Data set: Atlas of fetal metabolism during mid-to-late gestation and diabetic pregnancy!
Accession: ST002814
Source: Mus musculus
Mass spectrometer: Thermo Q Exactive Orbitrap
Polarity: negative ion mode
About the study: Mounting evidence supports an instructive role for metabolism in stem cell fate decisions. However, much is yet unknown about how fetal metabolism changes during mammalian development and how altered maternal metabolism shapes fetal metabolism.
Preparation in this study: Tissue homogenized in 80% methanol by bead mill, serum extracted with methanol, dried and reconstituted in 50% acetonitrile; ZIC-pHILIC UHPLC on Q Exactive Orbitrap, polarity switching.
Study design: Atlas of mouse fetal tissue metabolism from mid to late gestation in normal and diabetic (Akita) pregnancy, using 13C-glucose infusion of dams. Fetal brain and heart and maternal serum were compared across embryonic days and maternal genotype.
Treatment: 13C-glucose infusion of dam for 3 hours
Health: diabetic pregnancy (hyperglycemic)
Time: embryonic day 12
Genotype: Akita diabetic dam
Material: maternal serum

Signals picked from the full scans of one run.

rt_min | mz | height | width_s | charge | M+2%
5.45 | 95.9785 | 1.2e5 | 431 | - | -
5.45 | 199.0184 | 1.2e5 | 31 | - | -
5.45 | 394.0727 | 1.1e5 | 25 | 1 | -
5.45 | 399.0017 | 1.0e5 | 18 | - | -
5.45 | 502.0576 | 7.7e4 | 24 | - | -
5.45 | 198.9935 | 5.7e4 | 21 | - | -
5.45 | 829.1370 | 5.2e4 | 21 | - | -
5.45 | 628.0961 | 4.1e4 | 18 | - | -
5.45 | 254.5707 | 4.0e4 | 28 | - | -
5.45 | 182.9955 | 3.8e4 | 34 | - | -
5.45 | 510.1480 | 3.6e4 | 28 | - | -
5.45 | 399.1388 | 2.8e4 | 21 | - | -
5.45 | 377.0834 | 2.8e4 | 47 | - | -
5.45 | 210.0793 | 1.9e4 | 41 | - | -
5.45 | 497.0573 | 1.8e4 | 12 | - | -
5.50 | 199.0657 | 4.6e5 | 28 | - | -
5.50 | 399.0518 | 1.9e5 | 24 | 1 | -
5.50 | 643.0888 | 1.2e5 | 31 | 1 | -
5.50 | 242.0769 | 1.1e5 | 31 | - | -
5.50 | 146.0805 | 1.0e5 | 31 | - | -
5.50 | 199.0771 | 1.0e5 | 18 | - | -
5.50 | 302.0137 | 9.9e4 | 43 | - | -
5.50 | 397.0830 | 9.2e4 | 24 | - | -
5.50 | 168.0803 | 9.1e4 | 455 | - | -
5.50 | 122.9741 | 6.4e4 | 72 | - | -
5.50 | 116.0653 | 6.0e4 | 12 | - | -
5.50 | 398.0524 | 5.2e4 | 18 | - | -
5.50 | 399.2994 | 3.1e4 | 18 | - | -
5.50 | 510.0432 | 2.7e4 | 31 | - | -
5.50 | 158.0443 | 2.3e4 | 31 | - | -
5.50 | 269.2473 | 2.0e4 | 78 | - | -
5.50 | 163.0368 | 1.8e4 | 18 | - | -
5.50 | 219.0760 | 1.7e4 | 18 | - | -
5.55 | 410.1237 | 4.8e5 | 40 | 1 | -
5.55 | 303.0101 | 3.8e5 | 40 | - | -
5.55 | 199.0286 | 3.8e5 | 34 | - | -
5.55 | 383.0451 | 3.2e5 | 18 | 1 | 14
5.55 | 116.0832 | 1.3e5 | 22 | - | -
5.55 | 182.9878 | 1.2e5 | 68 | - | -
5.55 | 116.0557 | 1.1e5 | 28 | - | -
5.55 | 182.9542 | 9.5e4 | 59 | - | -
5.55 | 197.0804 | 9.0e4 | 37 | - | -
5.55 | 632.1478 | 8.6e4 | 34 | 1 | -
5.55 | 429.0479 | 8.1e4 | 40 | - | -
5.55 | 99.0069 | 7.7e4 | 31 | - | -
5.55 | 236.9921 | 6.7e4 | 40 | - | -
5.55 | 191.0452 | 6.1e4 | 28 | - | -
5.55 | 190.9882 | 5.7e4 | 34 | - | -
5.55 | 511.0397 | 5.1e4 | 34 | - | -
5.55 | 146.0231 | 4.9e4 | 164 | - | -
5.55 | 369.0590 | 4.8e4 | 28 | - | -
5.55 | 409.0728 | 4.7e4 | 31 | - | -
5.55 | 581.0310 | 4.6e4 | 31 | - | -
5.55 | 184.9864 | 4.5e4 | 117 | - | -
5.55 | 391.0304 | 3.7e4 | 15 | - | -
5.55 | 94.9889 | 3.3e4 | 110 | - | -
5.55 | 96.0075 | 3.3e4 | 260 | - | -
5.55 | 129.0333 | 3.0e4 | 28 | - | -
5.55 | 386.0550 | 2.7e4 | 15 | - | -
5.55 | 144.0649 | 2.7e4 | 57 | - | -
5.60 | 171.0647 | 4.4e5 | 34 | 1 | -
5.60 | 194.0284 | 2.2e5 | 34 | 1 | 16
5.60 | 197.0384 | 2.1e5 | 34 | - | -
5.60 | 443.0445 | 1.2e5 | 31 | - | -
5.60 | 265.0084 | 1.2e5 | 43 | - | -
5.60 | 134.0344 | 9.8e4 | 34 | - | -
5.60 | 187.0959 | 9.1e4 | 34 | - | -
5.60 | 373.0999 | 8.8e4 | 22 | - | -
5.60 | 297.0133 | 5.7e4 | 40 | - | -
5.60 | 127.0748 | 5.0e4 | 40 | - | -
5.60 | 105.0540 | 3.5e4 | 136 | - | -
5.60 | 459.0182 | 3.4e4 | 28 | - | -
5.60 | 413.0446 | 3.3e4 | 19 | - | -
5.60 | 854.1751 | 3.2e4 | 24 | - | -
5.60 | 117.0670 | 3.2e4 | 28 | - | -
5.60 | 603.0131 | 3.0e4 | 34 | - | -
5.60 | 422.1416 | 2.9e4 | 37 | - | -
5.60 | 514.0964 | 2.8e4 | 40 | - | -
5.60 | 116.0533 | 2.7e4 | 22 | - | -
5.60 | 385.0865 | 2.4e4 | 18 | - | -
5.60 | 428.0517 | 2.3e4 | 34 | - | -
5.60 | 200.0017 | 2.0e4 | 64 | - | -
5.60 | 261.0047 | 1.9e4 | 15 | - | -
5.60 | 363.0724 | 1.8e4 | 12 | - | -
5.60 | 160.0236 | 1.4e4 | 16 | - | -
5.65 | 380.9870 | 2.0e5 | 46 | - | -
5.65 | 420.1258 | 1.6e5 | 40 | 1 | -
5.65 | 96.9758 | 9.5e4 | 232 | - | -
5.65 | 388.0797 | 7.8e4 | 25 | - | -
5.65 | 353.0393 | 6.0e4 | 19 | - | -
5.65 | 190.9911 | 6.0e4 | 22 | - | -
5.65 | 379.0994 | 5.2e4 | 19 | - | -
5.65 | 465.0868 | 4.4e4 | 22 | - | -
5.65 | 324.9918 | 4.1e4 | 22 | - | -
5.65 | 451.0910 | 3.9e4 | 16 | - | -
5.65 | 375.0210 | 3.8e4 | 22 | - | -
5.65 | 381.0801 | 3.3e4 | 19 | - | -
5.65 | 432.1051 | 3.2e4 | 28 | - | -
5.65 | 129.0014 | 3.2e4 | 34 | - | -
5.65 | 378.0610 | 2.7e4 | 12 | - | -
